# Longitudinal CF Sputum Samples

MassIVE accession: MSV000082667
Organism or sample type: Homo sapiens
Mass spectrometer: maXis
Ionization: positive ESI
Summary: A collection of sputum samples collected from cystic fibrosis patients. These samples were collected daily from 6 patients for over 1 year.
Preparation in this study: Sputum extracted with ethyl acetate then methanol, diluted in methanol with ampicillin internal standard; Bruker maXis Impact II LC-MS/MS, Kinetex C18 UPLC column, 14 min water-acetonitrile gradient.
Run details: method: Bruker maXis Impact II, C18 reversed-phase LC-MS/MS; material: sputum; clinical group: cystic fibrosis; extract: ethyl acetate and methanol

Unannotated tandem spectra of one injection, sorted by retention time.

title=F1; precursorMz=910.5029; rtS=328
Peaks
229.1541;100,
169.1316;74,
373.1516;70,
486.2343;59,
458.2412;52,
316.1303;30,
86.0913;18,
459.2442;17,
487.2375;16,
425.2767;15,
583.2901;14,
197.1262;14,
374.1547;14,
230.1575;12,
70.0599;12,
345.1582;9,
170.1345;7,
654.3614;5,
259.1069;5,
682.3465;5,
317.1331;4,
346.1560;3,
183.1490;3,
426.2822;3,
288.1347;3,
584.2924;2,
441.2122;2,
200.1367;2

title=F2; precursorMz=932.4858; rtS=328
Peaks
932.4851;100,
819.4027;11,
676.3386;6,
821.4026;4,
655.3671;4,
486.2395;3,
820.3865;3

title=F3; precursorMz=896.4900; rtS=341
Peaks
373.1516;100,
442.2670;77,
326.1732;67,
458.2402;61,
169.1313;59,
211.1427;56,
486.2353;54,
537.2624;48,
316.1296;48,
183.1485;43,
232.1265;40,
555.2765;38,
86.0916;37,
325.1888;35,
443.2675;33,
343.1983;26,
668.3588;25,
345.1545;23,
197.1281;23,
374.1543;22,
454.2318;22,
487.2391;21,
650.3526;19,
259.1112;18,
215.1020;18,
640.3675;16,
538.2596;16,
288.1339;16

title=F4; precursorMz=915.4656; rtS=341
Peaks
169.1308;100,
789.9913;97,
373.1520;96,
442.2646;85,
316.1266;85,
458.2363;81,
915.4597;78,
677.9806;71,
574.2889;63,
523.2393;56,
574.7852;54,
865.4120;49,
707.3765;44,
211.1411;43,
523.7390;39,
86.0894;38,
325.2004;37,
183.1480;37,
486.2440;36

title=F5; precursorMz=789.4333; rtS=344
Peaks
229.1544;100,
373.1523;41,
316.1302;35,
326.1715;25,
537.2679;25,
169.1316;24,
458.2399;21,
86.0919;19,
486.2351;17,
259.1079;17,
454.2312;16,
70.0600;14,
230.1574;14,
183.1479;13,
345.1540;13,
555.2807;12,
650.3536;11,
288.1349;9,
211.1442;9,
327.1305;8,
374.1547;8,
343.1993;8,
668.3608;8,
538.2678;7,
317.1354;7,
231.1131;6,
459.2408;6,
487.2413;6

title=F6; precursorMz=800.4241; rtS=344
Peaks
229.1544;100,
373.1514;29,
316.1297;23,
458.2404;15,
169.1314;15,
486.2367;14,
230.1570;14,
259.1081;13,
86.0922;13,
70.0595;11,
537.2685;11,
326.1739;9,
374.1546;6,
345.1576;6,
480.2201;6,
555.2791;6,
650.3548;6,
454.2325;5,
676.3452;5,
668.3630;5,
593.3237;5,
288.1359;5,
183.1491;4,
459.2469;4,
317.1321;4,
508.2156;4,
197.1270;4,
559.2476;3

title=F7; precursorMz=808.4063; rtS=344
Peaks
229.1534;100,
523.2375;59,
487.2458;56,
623.7982;31,
451.7266;24,
808.4042;23,
487.7465;23,
523.7387;23,
624.2890;22,
637.7929;22,
587.7679;20,
615.7845;18,
628.7866;17,
316.1279;16,
373.1506;16,
587.2673;16,
230.1571;15,
638.2921;15,
680.3340;14,
624.7949;14,
169.1316;14,
629.2864;13,
573.2703;13,
531.7497;12,
616.2793;12,
458.2368;12,
488.2484;11,
524.2360;11

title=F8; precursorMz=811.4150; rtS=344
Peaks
229.1542;100,
523.2374;54,
811.4158;42,
487.2463;37,
623.7911;32,
587.2679;30,
523.7377;29,
487.7474;23,
587.7717;22,
808.9084;21,
637.7880;21,
615.7812;19,
808.4094;19,
624.2979;18,
638.2891;14,
316.1302;14,
230.1566;14,
451.7283;13,
373.1487;13,
573.2690;12,
70.0598;12,
593.3287;12,
616.2821;11,
694.3335;11,
458.2390;11,
486.2346;10,
629.2872;10,
524.2386;10

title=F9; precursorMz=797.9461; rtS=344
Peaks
229.1549;100,
373.1513;33,
316.1293;24,
169.1309;18,
70.0600;14,
86.0923;13,
458.2423;13,
230.1576;13,
259.1064;12,
486.2329;11,
345.1535;8,
537.2687;8,
326.1719;8,
374.1528;6,
231.1113;6,
454.2304;6,
480.2259;6,
650.3525;5,
288.1323;5,
668.3611;5,
555.2751;5,
593.3202;5,
317.1344;4,
183.1490;4,
197.1280;4,
538.2685;4,
459.2440;4,
676.3464;4

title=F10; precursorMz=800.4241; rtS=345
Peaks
229.1545;100,
373.1515;29,
316.1296;25,
259.1086;19,
86.0924;17,
169.1321;17,
486.2365;14,
230.1557;14,
458.2398;13,
70.0596;11,
537.2702;10,
326.1739;10,
288.1332;10,
480.2224;8,
345.1559;7,
231.1134;7,
555.2788;6,
454.2354;6,
676.3514;6,
183.1478;5,
650.3522;5,
211.1417;5,
317.1328;5,
593.3250;5,
343.1981;4,
459.2481;4,
197.1277;4,
374.1539;4

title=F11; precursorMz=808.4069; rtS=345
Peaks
229.1547;100,
523.2377;59,
487.2455;56,
487.7504;33,
623.7933;29,
624.2966;28,
587.2695;27,
451.7295;26,
523.7394;24,
637.7950;22,
531.7523;20,
587.7702;18,
593.3322;17,
316.1328;17,
373.1511;16,
452.2342;15,
230.1547;15,
638.2939;14,
808.4120;14,
615.7825;14,
458.2398;14,
86.0920;13,
524.2441;12,
754.8752;12,
616.2823;11,
488.2481;11,
532.2568;11,
680.8423;10

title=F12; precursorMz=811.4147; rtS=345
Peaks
229.1546;100,
487.2470;43,
811.4167;42,
523.2402;42,
523.7368;31,
587.2634;22,
451.7315;22,
623.7925;22,
487.7485;20,
230.1559;20,
808.9138;19,
624.2973;19,
808.4097;18,
615.7822;17,
373.1544;16,
694.3361;16,
573.2715;16,
628.7879;15,
474.2372;14,
809.4091;14,
637.7963;14,
531.7489;14,
86.0912;13,
588.2667;13,
587.7691;13,
638.2916;12,
616.2730;12,
452.2337;12

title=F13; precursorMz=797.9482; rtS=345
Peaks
229.1539;100,
373.1533;37,
316.1320;28,
169.1321;17,
230.1568;15,
70.0595;15,
458.2411;13,
454.2310;13,
537.2653;12,
86.0924;12,
486.2357;12,
259.1068;11,
326.1760;9,
288.1342;8,
183.1454;8,
317.1334;8,
345.1534;8,
480.2228;7,
197.1259;7,
676.3361;7,
555.2811;6,
374.1584;6,
211.1396;6,
327.1786;6,
327.1322;5,
593.3283;5,
487.2414;5,
342.2367;4

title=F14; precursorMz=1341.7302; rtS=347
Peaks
514.2902;100,
515.2935;30,
486.2402;23,
819.4655;22,
682.3532;20,
298.1786;15,
217.1167;15,
304.1539;14,
458.2399;14,
650.3492;12,
537.2736;9,
864.4863;9,
169.1348;8,
579.3486;7,
516.2931;7,
683.3668;7,
522.2977;6,
454.2307;6,
654.3600;6,
204.0879;5,
282.1797;5,
496.2881;5

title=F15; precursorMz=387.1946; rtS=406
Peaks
175.0137;100,
331.1316;48,
275.0661;16,
231.0774;15,
83.0440;9,
227.0497;9,
176.0176;6,
332.1325;6,
101.0560;5,
147.1151;4,
193.0247;4,
123.0756;3,
276.0729;2

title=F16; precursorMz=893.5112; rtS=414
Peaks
229.1545;100,
86.0929;20,
437.1904;16,
171.1105;14,
357.1779;12,
640.3667;9,
386.2055;8,
230.1602;8,
143.1155;7,
70.0595;7,
485.2726;6,
244.0896;6,
284.1942;6,
598.3572;5,
583.3350;5,
372.1916;5,
358.2048;5,
341.1892;5,
467.2587;5,
329.1518;4,
481.2418;4,
183.1491;4,
87.0532;4,
570.3651;4,
216.0953;4,
438.2008;4,
470.2530;4,
693.4356;4

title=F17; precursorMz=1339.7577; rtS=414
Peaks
229.1534;100,
470.2640;14,
230.1592;13,
898.5073;11,
640.3682;11,
785.4093;10,
1225.6859;10,
600.3379;7,
357.1796;7,
342.2379;6,
1068.6140;6,
437.2027;6,
481.2744;6,
585.3168;6,
456.2813;5,
471.2671;5,
698.4058;5,
934.5180;5,
623.3422;4,
768.3799;4,
868.5074;4,
1225.1776;4,
899.5168;4,
284.2010;4,
699.4206;3,
714.4052;3,
1067.5953;3,
499.2955;3

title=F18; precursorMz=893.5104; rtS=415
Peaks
229.1548;100,
86.0915;33,
230.1582;15,
143.1148;15,
640.3616;14,
70.0593;13,
357.1810;12,
244.0915;11,
284.1962;11,
299.1730;10,
171.1093;9,
437.1978;7,
470.2531;7,
287.1715;7,
342.2336;7,
87.0963;7,
372.1902;6,
386.1971;6,
541.3469;6,
285.1553;6,
311.1511;6,
578.8066;6,
199.1811;6,
267.1194;6,
243.1364;5,
598.3627;5,
341.2173;5,
527.2862;5

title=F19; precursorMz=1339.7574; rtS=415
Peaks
229.1546;100,
868.5168;13,
640.3624;10,
230.1565;10,
470.2702;9,
357.1725;9,
1225.1797;9,
698.4044;8,
342.2396;8,
585.3279;7,
785.4275;7,
1067.5988;6,
753.4650;6,
898.4980;6,
600.3444;6,
442.2757;5,
679.3601;5,
981.5938;5,
86.0919;5,
641.3539;5,
487.2592;5

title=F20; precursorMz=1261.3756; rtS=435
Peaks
229.1555;100,
609.3373;72,
496.2551;18,
328.1653;13,
230.1568;13,
610.3399;12,
641.3647;10,
470.2622;10,
342.2349;8,
214.1164;6,
339.1812;5,
906.5084;5,
698.4092;5,
396.2239;5,
610.2885;4,
640.3676;4,
945.0248;4,
70.0590;4

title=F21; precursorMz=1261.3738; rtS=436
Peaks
229.1540;100,
609.3397;65,
496.2527;25,
230.1594;24,
610.3422;24,
592.3160;16,
497.2574;15,
357.1761;14,
214.1207;13,
640.3660;12,
342.2373;11,
328.1667;11,
611.3383;10,
396.2261;10,
906.4933;9,
698.4070;7,
186.1196;7,
819.4705;7,
243.1349;6,
641.3758;6,
479.2262;6,
610.2983;6,
510.2634;6,
581.3336;6,
1180.7079;6,
609.2675;6,
492.3151;5,
981.5769;5

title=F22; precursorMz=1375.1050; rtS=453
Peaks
609.3329;100,
570.3530;69,
610.3416;36,
571.3546;31,
439.2528;21,
496.2477;18,
324.2278;16,
611.3454;15,
683.4442;14,
592.3079;14,
214.1189;12,
360.2102;12,
328.1590;11,
247.1287;10,
640.3788;8,
906.4961;7,
396.2175;7,
581.3441;6,
186.1212;6,
754.4608;6,
582.3480;6,
440.2544;6,
666.3915;5,
552.3412;5,
86.0922;5,
300.1634;5,
575.2779;5,
593.3381;5

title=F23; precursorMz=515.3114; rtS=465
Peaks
459.2497;100,
104.1031;56,
313.2751;18,
146.9774;16,
460.2563;15,
86.0920;13,
184.0741;9,
415.2162;8,
314.2808;7,
478.3375;5,
180.9559;3,
97.0635;3,
267.1165;3,
181.0847;3,
240.1028;3,
139.1068;3,
183.0584;3,
95.0795;3,
113.0574;3,
107.0847;3

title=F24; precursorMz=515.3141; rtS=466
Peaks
459.2497;100,
104.1029;73,
313.2751;25,
146.9791;21,
86.0933;10,
460.2550;9,
123.0390;8,
197.0748;5,
181.0826;5,
195.0959;4,
478.3267;4

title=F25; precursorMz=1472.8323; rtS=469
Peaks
609.3370;100,
610.3397;35,
496.2495;25,
328.1615;23,
214.1182;16,
771.4310;14,
819.4683;13,
592.3105;12,
770.9323;12,
611.3287;9,
396.2248;7,
497.2465;7,
283.1411;7,
581.3453;7,
835.4930;6,
186.1234;6,
945.5106;6,
204.0818;6,
379.1952;5,
737.4205;5,
907.5280;5,
366.1427;4,
593.3098;4,
772.4476;4,
404.2531;4,
906.4981;4

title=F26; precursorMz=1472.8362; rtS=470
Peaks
609.3364;100,
610.3385;36,
496.2515;25,
328.1621;17,
611.3443;12,
214.1180;10,
581.3328;9,
906.5128;9,
771.4390;9,
819.4712;8,
592.3114;8,
497.2507;7,
770.9383;7,
907.5099;5,
212.1029;5,
820.4819;5,
834.9791;4,
835.4865;4,
396.2247;4,
282.1818;4,
593.3100;4,
1346.7466;4,
1131.1080;4,
510.2611;3,
283.1417;3,
771.9465;3,
1167.7107;3,
1346.2931;3

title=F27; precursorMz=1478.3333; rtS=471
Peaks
609.3394;100,
610.3328;59,
328.1613;57,
496.2545;43,
214.1167;20,
592.3063;16,
396.2313;16,
186.1246;14,
819.4693;13,
611.3317;11,
906.5106;10,
581.3483;10,
771.4354;9,
497.2472;9,
631.3157;8,
329.1707;8,
612.3424;7,
582.3474;7,
425.2294;6,
820.4828;6,
283.1391;6,
770.9376;6,
300.1635;5,
1013.0756;5,
298.1838;5,
492.3188;5,
771.9373;5,
552.3365;5

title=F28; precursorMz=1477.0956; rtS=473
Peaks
609.3359;100,
610.3358;43,
496.2539;25,
328.1606;23,
497.2410;16,
770.9382;13,
592.3141;13,
214.1166;12,
611.3371;11,
906.5139;9,
771.4422;8,
581.3433;8,
907.5148;8,
819.4714;8,
771.9362;7,
835.4688;7,
396.2203;6,
593.3104;5,
300.1642;5,
329.1481;5,
404.2550;4,
820.4772;4,
821.4756;4,
582.3328;4,
564.3144;4,
510.2704;4,
744.4575;4,
1345.7671;3

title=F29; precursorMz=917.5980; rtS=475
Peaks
339.2914;100,
480.3106;42,
438.3006;33,
266.2827;32,
482.2641;16,
340.2935;15,
677.9806;13,
482.3627;13,
481.3138;12,
789.9903;11,
267.2895;11,
420.2937;11,
439.3034;10,
462.3022;10,
483.2639;8,
284.2922;8,
197.0807;7,
308.2961;7,
419.2507;7,
565.9634;6,
211.0927;6,
417.2500;6,
476.2166;5,
483.3853;5,
475.2145;5

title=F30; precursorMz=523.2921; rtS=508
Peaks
341.3055;100,
184.0721;73,
104.1021;25,
342.3095;18,
98.9805;16,
354.3020;15,
155.0071;12,
86.0925;10,
88.0346;10,
173.0186;9,
109.0974;7,
124.9981;6,
267.2719;5,
106.0462;5,
185.0727;4,
506.3519;4,
81.0647;4,
209.0768;3,
166.0632;3,
258.1136;3,
339.3124;3,
97.0609;3,
285.2769;3,
123.0402;2

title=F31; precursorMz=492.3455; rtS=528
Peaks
320.3318;100,
321.3330;31,
338.3439;21,
339.3455;8,
418.3064;6,
98.9802;5,
492.3393;5,
97.0967;5,
123.0374;5,
155.0088;5,
109.0974;4,
142.0235;4,
322.3346;4,
419.3109;4,
84.0755;4,
193.0797;3,
70.0600;3,
235.0938;3,
85.0221;2,
123.0787;2,
69.0655;2,
97.0600;2,
474.3353;2,
83.0802;2

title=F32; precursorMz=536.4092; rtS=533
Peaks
104.1023;100,
184.0725;69,
536.4083;31,
124.9969;30,
86.0913;14,
97.0594;8,
123.0390;7,
277.1387;6,
105.1040;6,
165.1604;6,
123.0777;6,
247.1647;5,
291.2342;5,
225.0737;5,
249.1099;5,
223.0918;5,
181.0779;5,
205.0539;5

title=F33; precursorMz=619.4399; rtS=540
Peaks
619.4399;100,
123.0387;5,
540.0048;4,
321.1678;3,
319.2257;3,
181.0834;3,
281.1388;3,
197.0815;2,
329.1524;2,
313.1735;2

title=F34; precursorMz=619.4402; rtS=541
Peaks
619.4405;100,
540.0041;8,
123.0381;4,
97.0631;3,
165.0901;3,
255.1165;3,
319.2268;3,
295.1115;3

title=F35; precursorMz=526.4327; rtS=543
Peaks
89.0544;100,
133.0833;80,
327.2009;62,
341.3068;42,
123.0386;32,
209.0794;28,
137.0545;27,
109.0962;26,
193.0820;24,
235.1294;20,
237.1115;20,
328.2032;20,
177.1071;19,
281.1320;18,
223.0917;17,
125.0168;17,
155.0085;15,
182.0531;15,
309.1685;15

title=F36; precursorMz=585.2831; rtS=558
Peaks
123.0378;100,
181.0828;42,
137.0529;39,
121.0592;26,
237.1113;23,
223.0920;23,
123.0769;20,
121.0962;20,
165.0506;20,
195.0977;17,
193.0811;17,
255.1240;16,
184.0713;15,
139.0729;15,
209.0793;15,
179.0641;15,
323.1485;14,
163.0723;13,
251.1234;13,
295.1485;13,
341.1601;13,
211.0900;12,
279.1236;12,
155.0650;12,
104.1034;12,
124.9976;12,
197.0770;12,
329.1606;12

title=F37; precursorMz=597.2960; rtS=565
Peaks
123.0385;100,
209.0777;44,
121.0582;41,
181.0812;31,
223.0940;31,
97.0602;30,
137.0543;27,
123.0759;26,
279.1228;25,
197.0746;22,
237.1091;20,
255.1221;20,
195.0985;19,
309.1283;19,
295.1179;18,
221.1136;18,
109.0983;17,
251.1269;16,
183.0630;16,
253.1046;16,
265.1107;15,
253.1380;15,
99.0400;14,
281.1320;14,
107.0825;14,
295.1541;14,
293.1358;13,
115.0743;13

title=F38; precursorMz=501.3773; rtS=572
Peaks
501.3788;100,
123.0403;7,
195.0986;6,
181.0833;6,
137.0556;6,
343.1953;5,
121.0601;5,
499.2571;5,
223.0947;5,
109.1021;4

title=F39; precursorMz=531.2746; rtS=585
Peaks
119.0829;100,
133.0627;19,
263.1275;10,
97.0597;9,
135.0771;9,
123.0382;8,
120.0855;8,
111.0375;8,
255.1221;8,
193.0793;8,
197.0782;7,
107.0824;6,
91.0509;5,
209.0759;5,
271.1182;4,
113.0560;4,
109.0969;4,
137.0517;4,
207.1408;4,
139.0735;4,
221.1087;4,
249.1125;4,
207.1015;3,
123.0779;3,
223.0954;3,
253.1032;3

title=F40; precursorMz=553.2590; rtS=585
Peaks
553.2545;100,
123.0375;17,
295.1115;12,
119.0814;9,
223.0946;9,
181.0801;9,
309.1299;8,
253.1371;6,
253.1015;6,
193.0801;6,
209.0769;6,
195.0979;5,
295.1503;5,
293.1766;5,
420.1954;5,
123.0777;5,
329.1595;5

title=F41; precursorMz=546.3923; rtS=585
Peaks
119.0823;100,
374.3788;35,
392.3870;23,
375.3837;11,
133.0648;10,
95.0822;8,
135.0767;8,
277.1768;5,
123.0381;5,
263.1299;5,
165.0495;5,
145.1019;5,
115.0696;5,
197.0799;5,
221.1156;5,
279.1536;4

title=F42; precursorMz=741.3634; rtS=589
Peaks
184.0715;100,
123.0389;15,
209.0793;15,
193.0833;10,
137.0526;9,
181.0816;8,
255.1293;7,
121.0598;7,
237.1063;7,
325.1675;7,
221.1127;7,
251.0860;7,
138.0569;6,
281.1344;6,
124.9996;5,
295.1504;5,
253.1031;5,
411.1644;5,
439.2205;5,
165.0499;5

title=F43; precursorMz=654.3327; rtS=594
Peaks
581.2432;100,
637.3060;49,
393.0878;37,
525.1805;36,
582.2471;36,
337.0248;20,
638.3102;18,
526.1840;10,
583.2499;7,
394.0925;6,
469.1126;5,
639.3180;5,
239.0449;4,
147.1152;4,
295.1123;3,
123.0398;3,
181.0829;2

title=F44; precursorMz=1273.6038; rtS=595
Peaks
637.3068;100,
638.3102;36,
581.2442;27,
582.2480;8,
639.3127;7

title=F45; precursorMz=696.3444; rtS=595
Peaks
659.2889;100,
581.2445;70,
637.3060;29,
660.2950;27,
582.2471;23,
525.1838;21,
393.0869;18,
638.3093;11,
337.0235;10,
526.1851;5,
583.2495;5,
147.1146;3,
469.1195;3,
394.0846;3,
661.2951;2

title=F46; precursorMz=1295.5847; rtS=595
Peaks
659.2888;100,
660.2922;35,
637.3059;21,
638.3109;13,
661.2933;7,
639.3122;3,
581.2453;2

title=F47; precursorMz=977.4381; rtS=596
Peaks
659.2894;100,
660.2921;38,
637.3059;21,
581.2457;15,
661.2953;9,
638.3090;9,
582.2486;5,
341.1556;4,
339.1411;3,
337.1637;3

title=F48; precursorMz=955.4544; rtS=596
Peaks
581.2445;100,
637.3068;97,
638.3109;32,
582.2444;27,
525.1786;18,
393.0869;12,
639.3140;10,
583.2522;7,
526.1827;7,
337.0233;6,
323.1471;6,
319.2288;5,
659.2908;5,
469.1207;3,
321.1306;2,
321.1645;2,
321.2012;2,
951.5943;2,
321.2394;2

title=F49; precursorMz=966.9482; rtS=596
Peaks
637.3066;100,
659.2886;84,
581.2432;81,
660.2877;35,
638.3112;31,
582.2463;31,
525.1833;13,
393.0881;11,
639.3147;9,
327.1443;8,
661.2941;8,
329.1580;7,
327.1780;5,
137.0555;5,
583.2482;5,
337.0231;4,
330.1635;3,
526.1835;3,
333.2819;3,
333.2039;3,
325.1602;2,
700.3096;2,
123.0385;2,
113.0566;2,
333.1673;2,
335.1892;2

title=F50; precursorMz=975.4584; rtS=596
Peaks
659.2892;100,
660.2933;36,
637.3059;24,
581.2450;14,
638.3087;10,
661.2945;8,
337.1656;5,
582.2488;5,
341.1578;4,
209.0788;3,
337.1311;2,
525.1830;2,
335.2188;2,
339.1420;2

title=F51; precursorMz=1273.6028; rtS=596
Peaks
637.3069;100,
581.2433;33,
638.3099;32,
582.2473;11,
639.3129;9,
583.2515;3,
525.1823;3
